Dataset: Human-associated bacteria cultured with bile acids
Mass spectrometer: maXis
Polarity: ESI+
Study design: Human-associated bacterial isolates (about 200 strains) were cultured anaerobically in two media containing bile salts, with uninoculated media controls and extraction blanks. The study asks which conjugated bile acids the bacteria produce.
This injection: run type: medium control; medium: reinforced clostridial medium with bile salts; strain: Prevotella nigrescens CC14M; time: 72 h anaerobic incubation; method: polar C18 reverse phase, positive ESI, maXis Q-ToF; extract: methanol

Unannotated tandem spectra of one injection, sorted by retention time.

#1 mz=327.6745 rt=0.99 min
83.040 | 4; 84.025 | 3; 84.061 | 73; 85.063 | 5; 86.041 | 3; 86.076 | 13; 102.038 | 3; 110.053 | 100; 111.057 | 5; 112.032 | 5; 112.060 | 3; 127.071 | 3; 129.086 | 16; 130.035 | 3; 130.090 | 4; 136.059 | 6; 138.051 | 4; 155.066 | 3; 156.062 | 5; 166.047 | 3; 175.104 | 4; 181.093 | 4; 187.058 | 4; 209.091 | 10; 210.096 | 3; 213.110 | 3; 214.113 | 3; 227.102 | 39; 228.106 | 5; 240.121 | 2; 241.108 | 5; 279.101 | 4; 290.150 | 3; 298.131 | 6; 308.165 | 4; 319.163 | 2

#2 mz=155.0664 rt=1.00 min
79.039 | 1; 79.986 | 1; 80.029 | 7; 81.037 | 1; 82.045 | 86; 83.025 | 1; 83.050 | 8; 84.060 | 3; 85.020 | 24; 86.022 | 1; 91.035 | 1; 97.056 | 1; 98.042 | 11; 99.041 | 2; 99.073 | 18; 99.107 | 1; 100.048 | 1; 100.077 | 1; 103.031 | 1; 107.043 | 1; 110.018 | 2; 110.043 | 5; 111.018 | 2; 111.073 | 3; 112.058 | 1; 114.024 | 4; 125.061 | 1; 127.070 | 59; 128.074 | 8; 129.079 | 1; 136.020 | 2; 137.058 | 2; 139.067 | 1; 146.990 | 1; 153.046 | 3; 155.067 | 100

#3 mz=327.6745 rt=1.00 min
84.024 | 4; 84.061 | 100; 86.076 | 13; 90.036 | 3; 93.027 | 5; 102.037 | 4; 110.053 | 90; 111.055 | 6; 112.034 | 3; 112.070 | 3; 120.063 | 4; 127.070 | 8; 129.085 | 27; 130.034 | 5; 130.073 | 4; 136.060 | 19; 143.102 | 4; 147.062 | 4; 152.066 | 4; 155.069 | 5; 156.063 | 9; 157.067 | 3; 175.104 | 4; 181.095 | 3; 187.059 | 4; 195.074 | 3; 195.100 | 3; 209.092 | 7; 223.097 | 9; 227.103 | 40; 228.106 | 4; 240.130 | 3; 260.148 | 3; 290.151 | 4; 298.128 | 8; 308.164 | 3

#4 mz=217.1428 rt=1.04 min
83.037 | 11; 84.026 | 17; 84.061 | 100; 86.075 | 13; 91.035 | 6; 93.026 | 8; 95.043 | 11; 101.055 | 7; 107.041 | 7; 110.054 | 96; 111.040 | 6; 112.024 | 7; 112.072 | 9; 112.098 | 9; 114.084 | 5; 116.053 | 77; 117.057 | 5; 118.068 | 11; 120.063 | 23; 127.072 | 7; 129.084 | 39; 130.082 | 8; 131.071 | 6; 132.061 | 6; 136.060 | 11; 138.058 | 5; 141.049 | 7; 142.053 | 5; 143.064 | 7; 152.042 | 7; 153.051 | 6; 166.046 | 9; 170.045 | 6; 175.106 | 7; 183.133 | 7; 195.115 | 5

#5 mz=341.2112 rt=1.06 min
83.039 | 11; 84.024 | 27; 84.060 | 70; 86.077 | 55; 110.053 | 88; 111.054 | 15; 115.069 | 13; 120.063 | 16; 126.038 | 23; 127.070 | 23; 129.086 | 59; 130.072 | 20; 133.043 | 16; 136.060 | 29; 147.062 | 12; 147.097 | 44; 152.042 | 15; 153.046 | 11; 157.117 | 20; 173.080 | 12; 187.099 | 14; 194.120 | 12; 195.067 | 10; 195.102 | 11; 196.051 | 11; 207.079 | 11; 209.121 | 14; 221.102 | 10; 226.142 | 17; 227.106 | 15; 244.118 | 21; 244.157 | 100; 245.158 | 17; 255.120 | 12; 283.162 | 15; 341.213 | 33

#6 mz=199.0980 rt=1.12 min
81.022 | 1; 82.032 | 1; 83.040 | 4; 84.023 | 2; 84.060 | 7; 85.063 | 2; 86.076 | 13; 93.026 | 6; 95.043 | 2; 97.058 | 2; 98.041 | 3; 110.053 | 100; 111.055 | 3; 119.041 | 1; 120.063 | 6; 125.053 | 7; 126.040 | 2; 128.030 | 1; 128.936 | 1; 129.086 | 3; 135.077 | 1; 136.067 | 1; 138.051 | 2; 153.087 | 30; 154.091 | 4; 156.061 | 4; 164.062 | 2; 166.046 | 5; 169.122 | 1; 178.120 | 2; 181.085 | 8; 182.088 | 2; 190.118 | 1; 197.088 | 2; 197.112 | 2; 199.095 | 9

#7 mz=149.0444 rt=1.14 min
77.018 | 37; 78.027 | 1; 79.034 | 42; 85.058 | 2; 89.917 | 2; 91.034 | 9; 92.038 | 1; 93.051 | 14; 94.057 | 1; 95.031 | 10; 101.026 | 2; 103.036 | 100; 104.039 | 12; 105.027 | 14; 105.048 | 3; 106.046 | 2; 107.029 | 3; 108.024 | 1; 120.062 | 5; 121.045 | 3; 131.033 | 1; 135.016 | 2

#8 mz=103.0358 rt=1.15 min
75.003 | 2; 76.008 | 2; 77.018 | 100; 78.020 | 8; 81.013 | 2; 87.002 | 1; 95.030 | 20; 103.036 | 34

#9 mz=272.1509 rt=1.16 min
84.024 | 7; 84.061 | 20; 86.075 | 7; 91.034 | 3; 98.042 | 3; 102.041 | 4; 110.055 | 9; 111.062 | 3; 113.855 | 3; 118.072 | 3; 119.032 | 3; 121.065 | 3; 127.070 | 100; 128.056 | 7; 129.085 | 9; 130.048 | 3; 136.068 | 3; 140.054 | 5; 152.054 | 3; 154.060 | 3; 155.066 | 19; 156.064 | 7; 157.065 | 3; 164.061 | 3; 167.102 | 3; 169.120 | 6; 170.123 | 5; 172.092 | 3; 173.077 | 3; 195.070 | 4; 199.106 | 5; 209.113 | 5; 215.128 | 34; 241.113 | 3; 255.125 | 4; 258.146 | 3

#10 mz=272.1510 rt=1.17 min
81.012 | 3; 84.025 | 8; 84.061 | 29; 86.077 | 14; 99.027 | 5; 102.038 | 3; 103.038 | 3; 109.059 | 3; 110.054 | 14; 112.068 | 5; 113.087 | 3; 120.063 | 4; 121.063 | 4; 126.037 | 4; 126.074 | 4; 127.070 | 100; 128.052 | 4; 128.078 | 4; 129.086 | 13; 130.083 | 3; 136.058 | 9; 138.049 | 3; 140.057 | 4; 155.066 | 40; 157.068 | 3; 158.078 | 4; 167.101 | 4; 169.115 | 3; 176.108 | 3; 180.083 | 3; 183.135 | 4; 195.080 | 4; 198.016 | 4; 209.114 | 5; 215.127 | 62; 258.149 | 5

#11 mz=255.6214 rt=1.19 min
84.027 | 7; 84.061 | 20; 85.007 | 5; 86.077 | 21; 98.039 | 7; 104.031 | 9; 110.053 | 55; 111.057 | 16; 116.051 | 14; 120.063 | 13; 125.055 | 17; 127.069 | 11; 129.084 | 11; 143.037 | 5; 151.073 | 6; 156.062 | 10; 166.045 | 9; 167.102 | 11; 169.118 | 11; 171.062 | 5; 178.088 | 8; 178.118 | 5; 179.082 | 6; 187.092 | 5; 190.120 | 6; 194.117 | 16; 195.101 | 100; 196.104 | 10; 197.115 | 15; 206.081 | 12; 212.116 | 9; 230.126 | 9; 231.129 | 5; 235.111 | 7; 236.094 | 5; 251.139 | 11

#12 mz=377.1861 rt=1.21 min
84.025 | 11; 84.061 | 9; 86.075 | 6; 102.036 | 6; 110.052 | 4; 116.053 | 12; 120.064 | 25; 126.076 | 5; 127.069 | 3; 129.086 | 9; 150.077 | 22; 151.081 | 3; 156.065 | 3; 166.072 | 5; 180.089 | 12; 182.103 | 7; 183.101 | 4; 196.085 | 4; 198.100 | 16; 199.104 | 5; 201.113 | 3; 215.130 | 6; 216.111 | 100; 217.116 | 8; 231.089 | 3; 234.121 | 3; 242.092 | 3; 244.109 | 4; 249.156 | 4; 293.141 | 21; 294.141 | 5; 295.155 | 15; 325.169 | 6; 341.163 | 17; 342.166 | 5; 343.179 | 3

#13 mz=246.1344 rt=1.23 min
75.035 | 3; 84.024 | 8; 84.062 | 39; 85.018 | 9; 86.077 | 31; 87.036 | 20; 96.061 | 3; 98.005 | 14; 104.037 | 3; 110.006 | 54; 110.053 | 11; 111.009 | 4; 112.070 | 7; 113.089 | 34; 115.059 | 3; 120.062 | 3; 124.023 | 18; 129.085 | 9; 132.086 | 3; 133.016 | 3; 137.045 | 5; 138.078 | 4; 141.086 | 100; 142.090 | 9; 143.102 | 3; 155.101 | 5; 166.073 | 54; 167.073 | 10; 169.085 | 3; 181.084 | 7; 182.104 | 4; 183.099 | 7; 187.094 | 17; 195.101 | 3; 212.081 | 17; 213.086 | 3

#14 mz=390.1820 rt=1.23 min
84.025 | 28; 84.061 | 18; 86.077 | 100; 102.036 | 27; 110.054 | 17; 120.065 | 14; 129.086 | 26; 130.035 | 33; 131.040 | 6; 131.070 | 6; 143.066 | 9; 145.045 | 6; 148.045 | 27; 149.047 | 5; 152.066 | 6; 152.091 | 8; 167.071 | 6; 171.065 | 19; 175.106 | 7; 197.089 | 7; 209.118 | 5; 213.074 | 8; 214.123 | 5; 215.127 | 87; 217.135 | 7; 225.106 | 7; 229.118 | 5; 231.096 | 6; 241.075 | 33; 242.076 | 6; 243.123 | 9; 259.083 | 44; 260.083 | 10; 276.161 | 5; 277.093 | 6; 324.145 | 5

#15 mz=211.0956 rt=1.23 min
82.046 | 4; 84.024 | 18; 84.061 | 40; 84.939 | 4; 85.064 | 8; 86.040 | 25; 86.075 | 8; 93.027 | 7; 96.050 | 5; 98.041 | 68; 99.041 | 3; 103.038 | 4; 108.062 | 4; 109.970 | 3; 110.053 | 30; 111.049 | 3; 114.038 | 62; 120.064 | 11; 125.055 | 6; 129.083 | 4; 134.058 | 4; 136.056 | 4; 138.113 | 4; 139.069 | 4; 146.046 | 4; 147.073 | 5; 151.071 | 3; 151.099 | 4; 151.979 | 4; 154.061 | 4; 166.999 | 4; 167.100 | 6; 178.054 | 4; 188.069 | 4; 197.989 | 4; 211.096 | 100

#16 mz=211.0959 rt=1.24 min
77.016 | 3; 80.029 | 4; 82.009 | 5; 84.025 | 4; 84.061 | 21; 84.940 | 11; 86.041 | 36; 86.073 | 5; 87.040 | 3; 97.980 | 4; 98.042 | 78; 99.048 | 5; 110.005 | 4; 110.053 | 17; 113.092 | 5; 114.038 | 41; 116.054 | 4; 120.064 | 21; 122.071 | 3; 123.075 | 3; 126.064 | 5; 128.059 | 4; 129.088 | 3; 132.029 | 3; 136.060 | 10; 145.917 | 3; 146.114 | 4; 146.998 | 4; 151.024 | 4; 156.061 | 3; 164.069 | 3; 165.084 | 3; 166.075 | 3; 183.072 | 3; 186.112 | 3; 211.097 | 100

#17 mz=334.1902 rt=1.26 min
84.025 | 17; 84.061 | 14; 84.941 | 6; 86.077 | 91; 87.080 | 8; 91.039 | 4; 101.053 | 18; 102.037 | 10; 110.052 | 7; 111.073 | 4; 112.069 | 6; 115.070 | 7; 120.063 | 25; 126.110 | 6; 129.050 | 5; 129.087 | 15; 130.033 | 6; 136.051 | 4; 142.108 | 29; 143.103 | 8; 148.047 | 6; 157.119 | 15; 159.063 | 5; 166.071 | 7; 169.092 | 4; 169.120 | 4; 171.063 | 10; 175.105 | 5; 187.131 | 100; 188.134 | 8; 199.097 | 4; 203.092 | 5; 215.128 | 11; 221.102 | 8; 244.127 | 4; 316.184 | 4

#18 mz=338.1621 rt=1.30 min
84.025 | 71; 84.062 | 15; 86.077 | 19; 102.036 | 37; 110.053 | 12; 112.070 | 21; 113.054 | 4; 120.063 | 5; 129.087 | 8; 130.033 | 56; 136.059 | 6; 140.066 | 4; 148.045 | 35; 149.049 | 5; 157.092 | 6; 164.067 | 5; 169.085 | 7; 181.084 | 4; 197.117 | 4; 199.098 | 11; 209.083 | 4; 213.073 | 4; 226.109 | 4; 227.093 | 12; 241.071 | 18; 241.120 | 40; 242.079 | 4; 244.159 | 4; 258.147 | 43; 259.079 | 4; 268.128 | 4; 269.115 | 17; 285.159 | 6; 286.142 | 100; 287.144 | 10; 312.182 | 5

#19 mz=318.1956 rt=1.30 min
84.024 | 4; 84.061 | 7; 85.009 | 2; 86.077 | 100; 87.036 | 3; 87.079 | 10; 96.062 | 2; 99.036 | 2; 110.056 | 7; 112.023 | 2; 112.068 | 3; 116.055 | 3; 120.047 | 2; 120.062 | 2; 128.091 | 4; 129.085 | 4; 130.034 | 4; 130.070 | 3; 132.067 | 2; 138.074 | 2; 143.102 | 13; 153.090 | 2; 169.082 | 2; 170.033 | 2; 173.114 | 37; 175.107 | 2; 181.084 | 2; 185.152 | 25; 201.113 | 6; 213.148 | 5; 215.130 | 8; 216.134 | 2; 219.120 | 5; 220.097 | 2; 235.069 | 2; 254.147 | 2

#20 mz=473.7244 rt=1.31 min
84.061 | 41; 86.042 | 12; 86.076 | 100; 129.086 | 69; 143.103 | 83; 148.044 | 15; 157.118 | 39; 159.061 | 11; 169.084 | 12; 171.098 | 16; 173.038 | 10; 177.072 | 28; 183.135 | 10; 185.077 | 12; 185.116 | 12; 186.111 | 12; 187.059 | 12; 196.093 | 10; 226.105 | 18; 227.091 | 26; 231.085 | 14; 244.081 | 12; 244.119 | 20; 245.063 | 13; 262.094 | 19; 263.106 | 10; 299.164 | 28; 328.151 | 16; 342.151 | 12; 359.110 | 13; 379.664 | 15; 380.167 | 13; 388.670 | 45; 389.169 | 18; 396.186 | 15; 414.198 | 18

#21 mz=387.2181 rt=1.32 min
84.025 | 23; 84.060 | 7; 86.040 | 6; 86.077 | 55; 101.054 | 8; 102.036 | 11; 110.052 | 7; 115.034 | 3; 128.090 | 6; 129.048 | 6; 129.086 | 9; 130.033 | 13; 132.084 | 3; 136.061 | 5; 141.051 | 4; 143.065 | 4; 144.070 | 3; 148.043 | 7; 152.066 | 4; 156.064 | 3; 157.084 | 3; 168.069 | 4; 173.115 | 39; 174.121 | 4; 175.106 | 5; 187.094 | 100; 188.100 | 4; 197.091 | 4; 197.116 | 17; 201.112 | 4; 203.095 | 3; 207.075 | 3; 207.113 | 3; 215.130 | 23; 225.155 | 3; 255.120 | 3

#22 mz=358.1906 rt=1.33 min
84.024 | 14; 84.061 | 46; 86.039 | 41; 86.076 | 99; 94.047 | 8; 102.037 | 18; 110.053 | 35; 112.071 | 7; 120.063 | 12; 122.011 | 8; 127.067 | 10; 129.086 | 53; 130.034 | 10; 132.087 | 52; 133.089 | 10; 141.086 | 12; 143.103 | 36; 148.046 | 18; 156.062 | 8; 162.051 | 6; 169.086 | 21; 169.121 | 10; 181.119 | 6; 183.135 | 100; 184.137 | 9; 189.073 | 49; 189.111 | 7; 192.059 | 9; 197.089 | 7; 197.122 | 7; 203.093 | 12; 209.080 | 9; 211.131 | 6; 226.139 | 6; 261.133 | 10; 292.116 | 7

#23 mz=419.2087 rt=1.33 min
80.030 | 22; 84.024 | 50; 84.061 | 59; 86.039 | 26; 86.076 | 29; 88.019 | 25; 102.037 | 31; 110.052 | 47; 112.071 | 20; 116.054 | 22; 127.072 | 23; 129.086 | 77; 130.035 | 35; 132.085 | 20; 136.060 | 20; 143.102 | 27; 148.045 | 54; 150.042 | 20; 169.085 | 21; 181.100 | 19; 187.097 | 100; 189.109 | 21; 195.135 | 50; 215.091 | 70; 215.125 | 24; 221.117 | 42; 225.077 | 29; 233.122 | 19; 240.126 | 29; 241.146 | 21; 251.127 | 30; 319.136 | 19; 338.174 | 19; 338.198 | 24; 384.195 | 33; 387.199 | 20

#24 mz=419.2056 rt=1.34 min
82.045 | 18; 84.024 | 25; 84.061 | 66; 86.076 | 22; 88.020 | 24; 102.036 | 27; 110.053 | 17; 127.074 | 17; 129.085 | 71; 130.034 | 51; 132.085 | 25; 141.049 | 17; 143.101 | 21; 148.045 | 39; 159.064 | 21; 174.059 | 21; 175.104 | 20; 187.096 | 100; 187.132 | 27; 195.139 | 34; 197.096 | 27; 203.090 | 16; 203.128 | 19; 209.084 | 19; 215.089 | 65; 215.126 | 17; 221.115 | 60; 225.075 | 44; 227.096 | 17; 240.119 | 23; 241.151 | 19; 338.164 | 23; 338.199 | 21; 369.196 | 21; 384.188 | 22; 394.172 | 20

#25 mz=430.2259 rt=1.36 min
84.025 | 10; 86.039 | 23; 86.077 | 75; 110.053 | 29; 116.052 | 10; 127.035 | 12; 127.070 | 10; 129.086 | 53; 130.034 | 31; 132.082 | 14; 141.087 | 13; 143.066 | 34; 143.103 | 13; 147.060 | 48; 148.064 | 10; 152.067 | 40; 155.065 | 10; 159.062 | 18; 164.068 | 11; 171.062 | 100; 180.066 | 18; 187.095 | 23; 229.144 | 26; 230.104 | 21; 231.087 | 14; 236.092 | 16; 240.121 | 10; 245.100 | 13; 265.156 | 13; 269.150 | 16; 284.150 | 22; 285.153 | 11; 301.171 | 11; 311.166 | 18; 347.152 | 10; 430.220 | 14

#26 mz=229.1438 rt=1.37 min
84.025 | 100; 84.062 | 65; 85.012 | 16; 86.077 | 77; 87.079 | 15; 95.041 | 19; 100.913 | 8; 108.023 | 7; 110.053 | 51; 112.071 | 13; 114.075 | 10; 115.069 | 7; 116.054 | 48; 122.066 | 10; 123.040 | 15; 126.035 | 12; 129.085 | 18; 130.069 | 12; 130.999 | 8; 134.028 | 9; 139.071 | 7; 141.089 | 10; 153.051 | 10; 162.046 | 7; 166.060 | 22; 166.088 | 8; 168.101 | 7; 169.078 | 9; 181.085 | 9; 181.937 | 7; 182.015 | 16; 183.141 | 12; 192.925 | 7; 196.096 | 7; 227.088 | 14; 229.143 | 85

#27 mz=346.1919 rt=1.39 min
84.026 | 22; 84.060 | 17; 86.076 | 100; 102.036 | 36; 109.047 | 5; 110.053 | 24; 112.070 | 5; 116.054 | 41; 127.073 | 5; 128.081 | 4; 129.050 | 5; 129.084 | 11; 136.047 | 5; 143.102 | 7; 145.082 | 5; 156.048 | 5; 157.048 | 6; 159.081 | 5; 162.080 | 5; 173.112 | 8; 181.083 | 5; 182.087 | 6; 183.099 | 7; 185.153 | 21; 187.093 | 11; 192.090 | 5; 201.111 | 62; 202.113 | 12; 209.079 | 5; 213.147 | 5; 216.085 | 5; 226.114 | 4; 227.091 | 30; 229.109 | 9; 247.122 | 6; 268.142 | 5

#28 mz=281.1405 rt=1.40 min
84.023 | 8; 84.061 | 38; 85.021 | 13; 86.040 | 10; 86.076 | 20; 91.035 | 10; 95.041 | 5; 100.002 | 5; 102.039 | 4; 107.033 | 27; 110.053 | 31; 112.069 | 10; 115.025 | 4; 119.034 | 20; 120.063 | 18; 122.056 | 4; 123.027 | 11; 127.030 | 4; 129.088 | 14; 136.060 | 100; 137.061 | 12; 143.090 | 4; 146.044 | 8; 147.029 | 13; 150.070 | 4; 155.102 | 5; 163.079 | 4; 165.039 | 35; 166.043 | 6; 167.081 | 4; 169.125 | 4; 171.062 | 5; 182.067 | 13; 191.064 | 5; 192.071 | 4; 209.082 | 5

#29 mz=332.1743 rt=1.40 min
84.024 | 30; 84.061 | 15; 86.077 | 100; 87.081 | 4; 90.036 | 20; 102.036 | 12; 110.054 | 15; 112.068 | 4; 114.037 | 4; 115.072 | 4; 122.043 | 12; 127.068 | 4; 129.052 | 4; 129.085 | 8; 136.061 | 8; 143.066 | 8; 146.012 | 3; 155.067 | 11; 169.085 | 6; 176.068 | 3; 183.064 | 4; 183.136 | 11; 188.059 | 4; 197.117 | 7; 200.092 | 12; 201.074 | 60; 202.076 | 7; 213.107 | 4; 215.125 | 21; 216.125 | 5; 224.078 | 4; 231.112 | 4; 243.121 | 6; 250.060 | 4; 267.125 | 4; 294.113 | 4

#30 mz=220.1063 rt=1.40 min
82.042 | 3; 83.042 | 4; 84.061 | 4; 86.077 | 20; 90.036 | 12; 91.034 | 4; 93.022 | 6; 95.038 | 6; 98.005 | 3; 102.037 | 3; 103.035 | 11; 107.031 | 4; 108.037 | 3; 110.054 | 25; 120.064 | 100; 124.060 | 9; 129.086 | 4; 130.048 | 11; 132.028 | 16; 133.029 | 3; 134.049 | 3; 136.060 | 7; 138.037 | 5; 139.989 | 4; 143.107 | 3; 156.051 | 4; 157.059 | 8; 158.045 | 11; 159.049 | 5; 165.040 | 4; 169.093 | 6; 175.070 | 6; 175.103 | 5; 177.063 | 4; 202.094 | 7; 214.123 | 3
